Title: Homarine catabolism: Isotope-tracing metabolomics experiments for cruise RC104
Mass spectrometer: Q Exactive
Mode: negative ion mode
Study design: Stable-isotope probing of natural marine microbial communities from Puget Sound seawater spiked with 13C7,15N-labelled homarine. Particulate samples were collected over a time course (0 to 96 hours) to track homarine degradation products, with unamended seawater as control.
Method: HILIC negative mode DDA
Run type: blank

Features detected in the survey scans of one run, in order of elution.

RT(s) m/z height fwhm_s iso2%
1398 196.0621 1.8e4 16 -
1399 61.0167 5.6e4 5 -
1399 346.8770 3.3e4 52 -
1399 236.9143 1.8e4 19 -
1400 76.9900 8.1e4 61 -
1400 157.0108 2.3e4 17 -
1400 134.0428 2.0e4 8 -
1400 159.0398 2.0e4 12 -
1400 179.0454 1.6e4 17 -
1400 212.1230 1.4e4 6 -
1402 98.9655 8.4e4 69 -
1402 188.0821 1.5e4 19 -
1402 123.7112 1.2e4 9 -
1403 228.0694 3.0e4 31 -
1403 225.0887 2.3e4 6 -
1404 211.2792 5.0e4 43 -
1405 61.0168 5.4e4 7 -
1405 156.0556 3.8e4 47 -
1405 108.0321 1.8e4 20 -
1405 150.0491 1.8e4 5 -
1405 148.0698 1.6e4 8 -
1405 255.9006 1.5e4 13 -
1406 80.0002 2.4e4 14 -
1406 108.0078 2.2e4 10 -
1408 215.0930 2.2e4 21 -
1409 286.8883 2.3e4 28 -
1410 129.0909 3.7e4 30 -
1410 155.0353 3.0e4 29 -
1410 204.0519 2.4e4 18 -
1411 75.9933 5.1e4 66 -
1411 158.0713 4.4e4 33 -
1411 169.0510 4.4e4 25 -
1411 119.0476 3.4e4 29 -
1411 149.0821 2.6e4 28 -
1411 227.9152 2.5e4 16 -
1411 192.0519 2.2e4 25 -
1411 160.0699 2.1e4 16 -
1411 238.9481 2.1e4 8 -
1412 192.0599 3.2e4 9 -
1412 125.0537 2.8e4 8 -
1412 101.9819 1.9e4 9 -
1413 121.0143 2.4e4 19 -
1413 136.0392 2.3e4 23 -
1413 139.0330 2.0e4 8 -
1415 61.0360 6.2e4 17 -
1415 194.0675 4.2e4 18 -
1415 256.9108 3.6e4 25 -
1415 150.0491 2.9e4 12 -
1415 100.0220 2.6e4 16 -
1415 283.6313 2.2e4 11 -
1415 177.0660 2.1e4 18 -
1415 90.0181 2.1e4 9 -
1415 68.0241 1.7e4 10 -
1416 185.0824 3.5e4 61 -
1416 229.0837 3.3e4 26 -
1416 215.0678 2.5e4 8 -
1416 262.0943 2.1e4 29 -
1416 156.9074 1.5e4 11 -
1417 190.0807 2.3e4 32 -
1417 259.0946 2.3e4 4 -
1417 106.0034 1.5e4 17 -
1418 198.0778 5.6e4 42 -
1418 288.8864 4.5e4 14 -
1418 255.9004 4.4e4 8 -
1418 183.0667 4.4e4 25 -
1418 247.9117 3.6e4 17 -
1418 229.0727 3.4e4 22 -
1418 210.0777 3.2e4 42 -
1418 162.0411 3.1e4 23 -
1418 162.0492 3.1e4 19 -
1418 234.0991 3.0e4 22 -
1418 218.1041 3.0e4 20 -
1418 333.8794 2.9e4 9 -
1418 129.0657 2.5e4 30 -
1418 255.0996 2.4e4 9 -
1418 120.0317 2.4e4 8 -
1418 152.0342 2.2e4 15 -
1418 113.0230 1.9e4 15 -
1418 256.0838 1.8e4 12 -
1419 106.0158 5.3e4 17 -
1419 300.8939 5.2e4 11 -
1419 152.0818 3.6e4 29 -
1419 312.9015 3.4e4 10 -
1419 280.8977 3.4e4 8 -
1419 124.0585 3.1e4 30 -
1419 61.0026 3.0e4 32 -
1419 361.8648 2.2e4 8 -
1420 107.0601 3.5e4 25 -
1420 186.0513 2.8e4 7 -
1420 286.9222 2.8e4 6 -
1420 118.0286 2.3e4 9 -
1420 94.0366 2.3e4 19 -
1420 217.0837 2.2e4 21 -
1421 243.0996 2.8e4 25 -
1421 241.0838 2.6e4 21 -
1421 204.0770 2.4e4 32 -
1422 61.0153 4.9e4 31 -
1422 500.8147 4.3e4 10 -
1422 211.2790 4.1e4 11 -
1422 163.0696 3.0e4 30 -
1422 146.0236 2.8e4 21 -
1422 418.8655 2.8e4 9 -
1422 250.0942 2.6e4 24 -
1424 176.0820 5.0e4 18 -
1424 132.0385 3.4e4 20 -
1424 161.0539 3.4e4 20 -
1424 439.8438 3.0e4 6 -
1424 211.0830 2.7e4 23 -
1424 142.0498 2.6e4 27 -
1424 118.0133 2.5e4 9 -
1424 389.8703 2.5e4 4 -
1425 162.0775 6.0e4 47 -
1425 146.0542 4.6e4 35 -
1425 128.0089 3.9e4 15 -
1425 450.8411 3.5e4 10 -
1425 148.0617 3.2e4 28 -
1425 183.0515 2.8e4 8 -
1425 220.0721 2.5e4 12 -
1426 462.8488 4.3e4 10 -
1426 121.0588 3.4e4 23 -
1426 271.0948 2.6e4 11 -
1427 417.8553 4.9e4 11 -
1427 258.0993 3.2e4 26 -
1428 174.0775 4.5e4 17 -
1428 185.0824 4.0e4 7 -
1428 226.0728 3.9e4 33 -
1428 200.0934 3.9e4 48 -
1428 125.0537 3.8e4 15 -
1428 236.0784 3.7e4 19 -
1428 64.0179 3.1e4 9 -
1428 175.0252 3.1e4 20 -
1428 548.8171 3.1e4 7 -
1428 184.0355 3.0e4 25 -
1428 145.0244 2.5e4 5 -
1429 135.0382 9.3e4 48 -
1429 87.0267 4.9e4 18 -
1429 503.8231 4.3e4 12 -
1429 140.0535 2.5e4 10 -
1430 172.0619 9.4e4 76 -
1430 106.0158 7.1e4 14 -
1430 117.0292 6.8e4 12 -
1430 124.0028 5.4e4 7 -
1430 145.0396 5.1e4 40 -
1430 178.0725 4.9e4 14 -
1430 98.0427 4.6e4 33 -
1430 176.0649 4.2e4 27 -
1430 151.0695 4.1e4 24 -
1430 132.0304 3.5e4 23 -
1430 125.0457 3.0e4 15 -
1430 67.0005 2.9e4 13 -
1430 112.0584 2.8e4 13 -
1430 142.0134 2.6e4 17 -
1431 165.0295 6.8e4 17 -
1431 129.0545 5.8e4 9 -
1431 129.0909 3.6e4 8 -
1431 237.0625 3.0e4 16 -
1431 124.0221 2.4e4 13 -
1432 114.0547 3.6e4 31 -
1432 167.0646 3.0e4 18 -
1433 61.0166 8.5e4 13 -
1433 100.0220 4.0e4 7 -
1433 119.0431 3.3e4 38 -
1433 212.1316 3.3e4 26 -
1433 242.0680 2.9e4 39 -
1434 84.0441 6.2e4 33 -
1434 83.0318 6.0e4 6 -
1434 141.0487 5.3e4 11 -
1434 147.0188 5.1e4 15 -
1434 111.0380 4.7e4 15 -
1434 108.0078 4.4e4 21 -
1434 197.0673 4.1e4 34 -
1434 153.0488 4.0e4 26 -
1434 211.0620 3.8e4 36 -
1434 212.0182 3.3e4 19 -
1434 118.0133 3.3e4 5 -
1434 61.0255 2.9e4 30 -
1434 75.0268 2.5e4 8 -
1435 192.0406 7.6e4 17 -
1435 230.0679 5.5e4 10 -
1435 181.0610 3.9e4 28 -
1436 186.0776 8.3e4 84 -
1436 220.0834 6.4e4 38 -
1436 192.0518 6.0e4 15 -
1436 235.0832 6.0e4 7 -
1436 165.0488 5.2e4 18 -
1436 163.0251 4.1e4 29 -
1436 107.0601 3.7e4 8 -
1436 124.0266 2.8e4 16 -
1437 164.0649 4.8e4 36 -
1437 183.0515 3.7e4 11 -
1437 162.0411 3.4e4 14 -
1437 201.0411 2.9e4 10 -
1438 244.0836 6.7e4 42 -
1438 77.0132 6.1e4 17 -
1438 233.0674 5.6e4 18 -
1438 231.0882 4.8e4 38 -
1438 246.0993 4.5e4 42 -
1438 162.0492 4.2e4 8 -
1438 105.0182 2.8e4 14 -
1439 352.8939 9.4e4 8 -
